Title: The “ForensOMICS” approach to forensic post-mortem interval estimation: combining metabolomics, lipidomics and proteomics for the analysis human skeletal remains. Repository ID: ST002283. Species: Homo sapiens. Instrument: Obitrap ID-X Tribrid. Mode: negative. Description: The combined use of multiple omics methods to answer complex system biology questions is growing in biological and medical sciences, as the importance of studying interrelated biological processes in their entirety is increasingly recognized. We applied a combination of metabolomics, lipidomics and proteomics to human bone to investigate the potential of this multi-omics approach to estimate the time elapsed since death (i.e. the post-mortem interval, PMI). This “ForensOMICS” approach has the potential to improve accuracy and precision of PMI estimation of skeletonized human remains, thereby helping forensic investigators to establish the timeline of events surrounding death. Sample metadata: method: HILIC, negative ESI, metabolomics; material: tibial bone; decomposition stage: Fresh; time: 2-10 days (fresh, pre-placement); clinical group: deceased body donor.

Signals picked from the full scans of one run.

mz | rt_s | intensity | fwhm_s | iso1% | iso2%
1123.604 | 539 | 1.2e5 | 6 | 61 | -
983.617 | 539 | 1.1e5 | 6 | 52 | 49
1129.620 | 539 | 8.6e4 | 4 | 57 | -
941.632 | 539 | 5.1e4 | 6 | - | -
840.655 | 539 | 3.9e4 | 3 | - | -
666.558 | 539 | 3.8e4 | 7 | - | -
932.617 | 539 | 3.5e4 | 16 | - | -
977.598 | 539 | 3.2e4 | 5 | - | -
909.637 | 540 | 1.2e5 | 5 | 56 | -
942.645 | 540 | 8.2e4 | 5 | 35 | -
747.610 | 540 | 5.4e4 | 4 | - | -
1005.601 | 540 | 5.0e4 | 5 | - | -
791.604 | 540 | 4.6e4 | 18 | - | -
844.631 | 540 | 4.4e4 | 7 | - | -
1039.639 | 540 | 4.1e4 | 5 | 79 | -
1059.766 | 540 | 3.4e4 | 10 | - | -
834.616 | 540 | 3.9e4 | 8 | - | -
1189.946 | 540 | 3.4e4 | 3 | - | -
761.570 | 541 | 5.3e4 | 5 | 62 | -
858.596 | 541 | 4.6e4 | 3 | - | -
870.664 | 541 | 9.4e4 | 5 | 47 | -
1045.703 | 541 | 3.8e4 | 6 | - | -
935.754 | 541 | 3.2e4 | 6 | - | -
946.642 | 542 | 4.7e4 | 6 | - | -
979.593 | 542 | 3.3e4 | 7 | - | -
1166.774 | 543 | 1.2e5 | 5 | 58 | 27
778.626 | 543 | 8.6e4 | 6 | 36 | -
883.620 | 543 | 8.3e4 | 6 | 40 | -
824.923 | 543 | 4.3e4 | 6 | - | -
1165.575 | 543 | 3.9e4 | 5 | 96 | -
422.111 | 543 | 3.2e4 | 17 | - | -
769.621 | 543 | 1.2e5 | 5 | 40 | -
1103.606 | 543 | 6.0e4 | 7 | 59 | -
583.213 | 543 | 3.7e4 | 9 | - | -
1025.590 | 543 | 3.6e4 | 5 | - | -
690.390 | 543 | 3.0e4 | 14 | - | -
859.627 | 544 | 1.3e5 | 5 | 54 | 23
1031.775 | 544 | 8.8e4 | 20 | 86 | -
957.602 | 544 | 7.8e4 | 6 | 44 | 36
905.668 | 544 | 4.1e4 | 12 | - | -
680.581 | 544 | 3.3e4 | 6 | - | -
726.623 | 544 | 1.4e5 | 5 | 63 | -
1097.588 | 544 | 8.5e4 | 5 | 58 | -
844.646 | 544 | 8.3e4 | 5 | - | -
945.637 | 544 | 7.5e4 | 5 | - | -
838.475 | 544 | 4.0e4 | 3 | - | -
685.422 | 545 | 1.5e5 | 75 | - | -
817.654 | 545 | 1.4e5 | 12 | 58 | -
893.669 | 545 | 1.3e5 | 6 | 76 | -
827.618 | 545 | 3.8e4 | 3 | - | -
1123.909 | 545 | 3.6e4 | 8 | - | -
974.664 | 545 | 3.3e4 | 7 | - | -
718.365 | 545 | 3.1e4 | 5 | - | -
1005.758 | 546 | 8.8e4 | 7 | - | -
863.658 | 546 | 5.4e4 | 11 | 70 | -
931.615 | 546 | 4.9e4 | 15 | - | -
1058.758 | 546 | 3.6e4 | 5 | - | -
700.607 | 547 | 1.3e5 | 4 | 33 | -
1039.741 | 547 | 9.2e4 | 19 | - | -
1022.742 | 547 | 6.1e4 | 12 | - | -
832.450 | 547 | 5.6e4 | 16 | - | -
759.613 | 547 | 5.2e4 | 9 | - | -
915.697 | 547 | 4.0e4 | 16 | - | -
648.592 | 547 | 3.5e4 | 5 | - | -
1082.713 | 547 | 3.3e4 | 7 | - | -
629.489 | 547 | 1.4e5 | 5 | 47 | 31
1042.759 | 547 | 8.3e4 | 18 | - | -
959.714 | 547 | 7.0e4 | 13 | 63 | -
841.564 | 547 | 5.7e4 | 29 | 61 | -
1087.723 | 547 | 5.2e4 | 6 | 79 | -
1050.748 | 547 | 4.4e4 | 8 | - | -
1028.780 | 547 | 3.6e4 | 6 | - | -
735.544 | 547 | 3.6e4 | 7 | - | -
1052.718 | 547 | 3.0e4 | 6 | - | -
714.415 | 548 | 4.9e4 | 53 | - | -
1006.760 | 548 | 6.5e4 | 9 | - | -
853.637 | 548 | 5.2e4 | 8 | - | -
1065.722 | 548 | 4.5e4 | 4 | - | -
760.614 | 548 | 4.0e4 | 11 | - | -
988.791 | 548 | 3.1e4 | 16 | - | -
1012.710 | 548 | 3.1e4 | 5 | - | -
1038.733 | 548 | 3.0e4 | 6 | - | -
1012.763 | 548 | 3.0e4 | 13 | - | -
682.525 | 549 | 1.5e5 | 6 | - | -
944.724 | 549 | 5.4e4 | 13 | - | -
767.628 | 549 | 5.1e4 | 5 | - | -
1081.709 | 549 | 4.7e4 | 7 | - | -
940.711 | 549 | 1.4e5 | 16 | - | -
692.617 | 549 | 1.2e5 | 5 | 42 | -
842.641 | 549 | 8.8e4 | 5 | 29 | -
958.731 | 549 | 8.0e4 | 13 | - | -
1032.733 | 549 | 5.2e4 | 9 | - | -
1040.744 | 551 | 6.2e4 | 13 | - | -
1057.753 | 551 | 3.6e4 | 5 | - | -
970.748 | 551 | 1.3e5 | 15 | - | -
708.544 | 551 | 9.0e4 | 5 | - | -
626.571 | 551 | 7.5e4 | 5 | - | -
895.682 | 551 | 7.1e4 | 15 | 63 | -
1011.757 | 551 | 6.8e4 | 13 | - | -
1129.731 | 551 | 4.9e4 | 17 | 74 | -
1103.711 | 551 | 4.7e4 | 15 | - | -
767.578 | 551 | 4.3e4 | 13 | - | -
1101.873 | 551 | 4.1e4 | 14 | - | -
446.261 | 551 | 3.5e4 | 15 | - | -
777.589 | 551 | 3.5e4 | 18 | - | -
377.243 | 551 | 3.3e4 | 49 | - | -
913.687 | 551 | 3.2e4 | 8 | - | -
839.652 | 551 | 3.0e4 | 4 | - | -
726.623 | 552 | 1.4e5 | 6 | - | -
1023.747 | 552 | 1.4e5 | 30 | 67 | -
844.639 | 552 | 1.3e5 | 6 | 70 | 35
922.657 | 552 | 1.2e5 | 5 | 54 | -
726.476 | 552 | 4.1e4 | 17 | - | -
716.594 | 552 | 3.7e4 | 4 | - | -
1069.745 | 552 | 3.1e4 | 9 | - | -
1041.755 | 552 | 1.2e5 | 21 | - | -
697.616 | 552 | 7.0e4 | 5 | - | -
1020.780 | 552 | 4.5e4 | 5 | - | -
987.788 | 552 | 4.4e4 | 13 | - | -
1035.727 | 553 | 1.4e5 | 18 | 97 | 46
596.560 | 553 | 3.9e4 | 4 | - | -
990.642 | 553 | 3.7e4 | 6 | - | -
1072.709 | 553 | 5.6e4 | 6 | 78 | -
979.703 | 553 | 4.5e4 | 13 | - | -
897.696 | 553 | 3.6e4 | 27 | - | -
1104.723 | 553 | 3.1e4 | 6 | 89 | -
1051.710 | 553 | 3.0e4 | 7 | - | -
637.322 | 553 | 3.0e4 | 10 | - | -
818.625 | 555 | 1.4e5 | 5 | 56 | 39
893.669 | 555 | 1.3e5 | 6 | - | -
982.721 | 555 | 1.1e5 | 19 | - | -
648.592 | 555 | 5.4e4 | 4 | 40 | -
749.628 | 555 | 3.3e4 | 6 | - | -
686.584 | 555 | 3.1e4 | 3 | - | -
1033.709 | 555 | 5.1e4 | 10 | - | -
681.613 | 555 | 3.6e4 | 5 | - | -
920.597 | 555 | 3.0e4 | 8 | - | -
928.688 | 556 | 1.3e5 | 11 | - | -
930.614 | 556 | 6.4e4 | 14 | - | -
1060.731 | 556 | 5.2e4 | 14 | - | -
1065.722 | 556 | 4.3e4 | 12 | 53 | -
875.611 | 556 | 3.2e4 | 10 | - | -
911.675 | 556 | 3.0e4 | 9 | - | -
901.664 | 556 | 1.5e5 | 6 | 67 | -
612.547 | 556 | 4.5e4 | 4 | - | -
964.629 | 556 | 4.5e4 | 8 | - | -
727.388 | 556 | 3.5e4 | 3 | - | -
878.555 | 556 | 2.9e4 | 9 | - | -
1113.736 | 557 | 6.1e4 | 9 | 67 | -
1107.723 | 557 | 5.2e4 | 8 | 57 | -
1057.710 | 557 | 3.5e4 | 13 | - | -
1083.726 | 557 | 3.1e4 | 27 | - | -
980.772 | 557 | 1.4e5 | 14 | - | -
969.646 | 557 | 4.2e4 | 5 | - | -
720.408 | 557 | 3.0e4 | 28 | - | -
592.563 | 558 | 6.5e4 | 4 | - | -
1091.740 | 558 | 4.8e4 | 8 | 41 | -
1043.729 | 558 | 4.6e4 | 13 | - | -
1034.711 | 558 | 4.2e4 | 11 | - | -
406.305 | 558 | 3.0e4 | 50 | - | -
677.582 | 559 | 7.7e4 | 5 | 59 | -
700.607 | 559 | 4.0e4 | 6 | - | -
696.612 | 559 | 1.2e5 | 11 | - | -
1059.728 | 559 | 8.1e4 | 14 | - | -
784.611 | 559 | 4.8e4 | 5 | - | -
695.760 | 559 | 3.9e4 | 4 | - | -
729.613 | 560 | 1.2e5 | 6 | 55 | -
644.593 | 560 | 7.8e4 | 5 | 57 | -
640.623 | 560 | 7.1e4 | 6 | 47 | -
820.560 | 560 | 5.9e4 | 4 | - | -
873.694 | 560 | 5.4e4 | 7 | - | -
756.580 | 560 | 5.0e4 | 3 | - | -
826.578 | 560 | 5.0e4 | 5 | 57 | -
748.561 | 560 | 3.8e4 | 6 | - | -
726.521 | 560 | 3.3e4 | 5 | - | -
849.640 | 560 | 3.2e4 | 9 | - | -
1170.761 | 560 | 3.3e4 | 3 | 65 | -
734.628 | 560 | 3.0e4 | 5 | - | -
670.597 | 561 | 1.0e5 | 5 | 52 | -
778.563 | 562 | 1.3e5 | 6 | - | -
1004.780 | 562 | 6.3e4 | 41 | - | -
970.697 | 562 | 4.0e4 | 12 | - | -
971.620 | 562 | 3.3e4 | 6 | - | -
790.403 | 562 | 3.1e4 | 14 | - | -
975.629 | 562 | 1.2e5 | 6 | 69 | 36
835.646 | 562 | 1.1e5 | 4 | 39 | 43
1043.617 | 562 | 8.6e4 | 5 | 47 | -
903.631 | 562 | 7.3e4 | 5 | 46 | 47
703.597 | 562 | 6.6e4 | 6 | 65 | -
786.651 | 562 | 6.2e4 | 5 | - | -
943.677 | 562 | 5.0e4 | 13 | 84 | -
618.578 | 562 | 4.3e4 | 5 | - | -
1049.633 | 563 | 8.8e4 | 6 | 54 | -
1111.604 | 563 | 5.2e4 | 5 | 54 | -
1179.592 | 563 | 4.0e4 | 4 | - | -
739.535 | 563 | 3.0e4 | 5 | - | -
780.565 | 563 | 9.2e4 | 7 | - | -
785.648 | 563 | 7.7e4 | 5 | - | -
779.566 | 563 | 7.5e4 | 6 | - | -
716.618 | 563 | 4.7e4 | 5 | - | -
